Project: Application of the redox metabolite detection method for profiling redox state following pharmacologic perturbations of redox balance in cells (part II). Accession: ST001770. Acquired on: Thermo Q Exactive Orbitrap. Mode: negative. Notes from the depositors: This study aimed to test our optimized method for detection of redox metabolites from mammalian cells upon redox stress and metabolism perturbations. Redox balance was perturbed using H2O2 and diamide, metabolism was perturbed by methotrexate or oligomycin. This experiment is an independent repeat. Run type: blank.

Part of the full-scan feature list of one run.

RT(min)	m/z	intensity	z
9.99	131.071	3.2e4	-
9.99	310.935	2.9e4	-
9.99	277.883	2.9e4	-
9.99	522.806	2.8e4	-
9.99	227.165	1.9e4	-
9.99	322.889	1.9e4	-
9.99	406.859	1.9e4	-
9.99	258.910	1.7e4	-
10.01	242.904	1.8e4	-
10.03	141.056	3.6e4	-
10.03	107.934	3.1e4	-
10.03	110.025	2.9e4	-
10.03	93.018	2.5e4	-
10.03	123.045	2.4e4	-
10.03	97.030	2.2e4	-
10.03	197.166	2.0e4	-
10.03	344.854	1.8e4	-
10.03	197.097	1.8e4	-
10.06	114.020	2.3e4	-
10.06	112.040	2.1e4	-
10.06	283.907	2.1e4	-
10.06	273.883	2.0e4	-
10.06	237.150	2.0e4	-
10.06	112.999	1.9e4	-
10.10	542.799	3.0e4	-
10.10	336.328	3.0e4	-
10.10	122.025	2.5e4	-
10.10	125.025	2.5e4	-
10.10	416.900	2.5e4	-
10.10	417.857	2.3e4	-
10.10	159.030	2.3e4	-
10.10	126.092	1.9e4	-
10.10	375.870	1.9e4	-
10.10	309.879	1.8e4	-
10.13	163.113	2.9e4	-
10.13	365.870	2.9e4	-
10.13	466.989	2.6e4	-
10.13	314.900	2.3e4	-
10.13	225.186	2.2e4	-
10.13	372.860	2.0e4	-
10.13	462.995	1.9e4	-
10.13	313.079	1.9e4	-
10.17	341.869	2.8e4	-
10.17	458.828	2.6e4	-
10.17	72.993	2.4e4	-
10.17	216.934	2.4e4	-
10.17	312.887	2.3e4	-
10.17	562.799	2.2e4	-
10.17	182.956	2.2e4	-
10.17	140.981	1.9e4	-
10.17	258.909	1.9e4	-
10.17	256.891	1.9e4	-
10.17	450.817	1.9e4	-
10.17	243.160	1.8e4	-
10.17	426.840	1.7e4	-
10.19	280.898	1.8e4	-
10.21	116.080	2.5e4	-
10.21	353.877	2.4e4	-
10.21	355.873	2.3e4	-
10.21	167.108	2.2e4	-
10.21	364.847	2.1e4	-
10.21	242.904	1.9e4	-
10.21	388.862	1.8e4	-
10.24	197.155	2.9e4	-
10.24	255.901	2.4e4	-
10.24	183.139	2.2e4	-
10.24	436.847	1.9e4	-
10.28	322.899	3.3e4	-
10.28	172.025	3.3e4	-
10.28	188.020	2.6e4	-
10.28	180.990	2.2e4	-
10.28	159.894	2.2e4	-
10.28	160.893	2.0e4	-
10.28	304.892	2.0e4	-
10.28	249.997	1.9e4	-
10.28	229.145	1.8e4	-
10.28	101.981	1.8e4	-
10.28	580.259	1.8e4	-
10.32	308.883	3.2e4	-
10.32	227.129	3.0e4	-
10.32	145.087	2.8e4	-
10.32	197.119	2.8e4	-
10.32	118.927	2.7e4	-
10.32	221.082	2.0e4	-
10.32	320.875	1.8e4	-
10.35	378.874	3.8e4	-
10.35	345.120	3.3e4	-
10.35	149.061	3.1e4	-
10.35	133.066	3.1e4	-
10.35	149.010	2.7e4	-
10.35	372.860	2.2e4	-
10.35	332.958	2.2e4	-
10.35	385.866	2.1e4	-
10.35	341.868	2.1e4	-
10.35	213.113	2.1e4	-
10.35	294.912	1.8e4	-
10.35	254.919	1.8e4	-
10.35	170.082	1.8e4	-
10.35	408.855	1.8e4	-
10.35	418.853	1.7e4	-
10.39	163.077	3.4e4	-
10.39	211.145	2.9e4	-
10.39	197.082	2.8e4	-
10.39	167.108	2.7e4	-
10.39	197.166	2.0e4	-
10.39	230.936	2.0e4	-
10.39	250.152	1.9e4	-
10.43	524.831	3.1e4	-
10.43	216.934	3.0e4	-
10.43	166.051	2.8e4	-
10.43	256.927	2.5e4	-
10.43	312.887	2.5e4	-
10.43	414.847	2.5e4	-
10.43	346.878	2.2e4	-
10.43	430.819	2.2e4	-
10.43	354.062	2.1e4	-
10.43	163.113	2.0e4	-
10.46	248.928	3.4e4	-
10.46	182.964	3.0e4	-
10.46	410.826	2.6e4	-
10.46	355.873	2.5e4	-
10.46	116.035	2.5e4	-
10.46	298.047	2.4e4	-
10.46	322.889	2.1e4	-
10.46	292.905	2.0e4	-
10.46	589.912	1.8e4	-
10.46	159.894	1.8e4	-
10.46	362.892	1.8e4	-
10.48	389.871	2.6e4	-
10.50	417.856	3.6e4	-
10.50	99.045	3.6e4	-
10.50	169.135	3.4e4	-
10.50	72.993	3.3e4	-
10.50	173.046	3.2e4	-
10.50	368.871	2.8e4	-
10.50	352.863	2.6e4	-
10.50	322.899	2.6e4	-
10.50	145.087	2.4e4	-
10.50	365.870	2.3e4	-
10.50	197.097	2.3e4	-
10.50	332.884	2.3e4	-
10.50	242.176	2.3e4	-
10.50	258.882	2.0e4	-
10.50	324.854	1.9e4	-
10.50	105.989	1.9e4	-
10.50	227.093	1.9e4	-
10.50	276.893	1.8e4	-
10.50	175.061	1.7e4	-
10.52	416.900	1.9e4	-
10.54	165.012	3.5e4	-
10.54	333.880	2.9e4	-
10.54	114.020	2.6e4	-
10.54	405.847	2.6e4	-
10.54	88.040	2.5e4	-
10.54	183.066	1.9e4	-
10.54	166.044	1.9e4	-
10.54	107.934	1.8e4	-
10.54	490.874	1.8e4	-
10.57	131.071	3.3e4	-
10.57	197.155	3.1e4	-
10.57	213.067	2.8e4	-
10.57	468.826	2.3e4	-
10.57	376.907	2.2e4	-
10.57	341.868	2.2e4	-
10.57	126.092	2.1e4	-
10.57	412.849	2.0e4	-
10.57	648.766	1.9e4	-
10.57	93.018	1.9e4	-
10.57	203.056	1.9e4	-
10.57	462.994	1.8e4	-
10.57	344.854	1.7e4	-
10.57	308.883	1.7e4	-
10.61	238.109	3.4e4	-
10.61	272.922	2.7e4	-
10.61	213.150	2.6e4	-
10.61	122.025	2.6e4	-
10.61	196.903	2.3e4	-
10.61	173.958	2.2e4	-
10.61	165.056	2.1e4	-
10.61	118.927	2.0e4	-
10.64	335.900	3.6e4	-
10.64	258.909	2.8e4	-
10.64	312.887	2.8e4	-
10.64	101.981	2.4e4	-
10.64	235.905	2.3e4	-
10.64	221.182	2.3e4	-
10.64	251.148	2.2e4	-
10.64	213.077	2.2e4	-
10.64	227.916	2.1e4	-
10.64	450.818	2.1e4	-
10.64	280.898	2.0e4	-
10.68	223.077	3.8e4	-
10.68	119.050	3.4e4	-
10.68	182.964	2.7e4	-
10.68	231.176	2.5e4	-
10.68	166.041	2.5e4	-
10.68	215.093	2.5e4	-
10.68	182.956	2.4e4	-
10.68	125.024	2.3e4	-
10.68	304.919	1.8e4	-
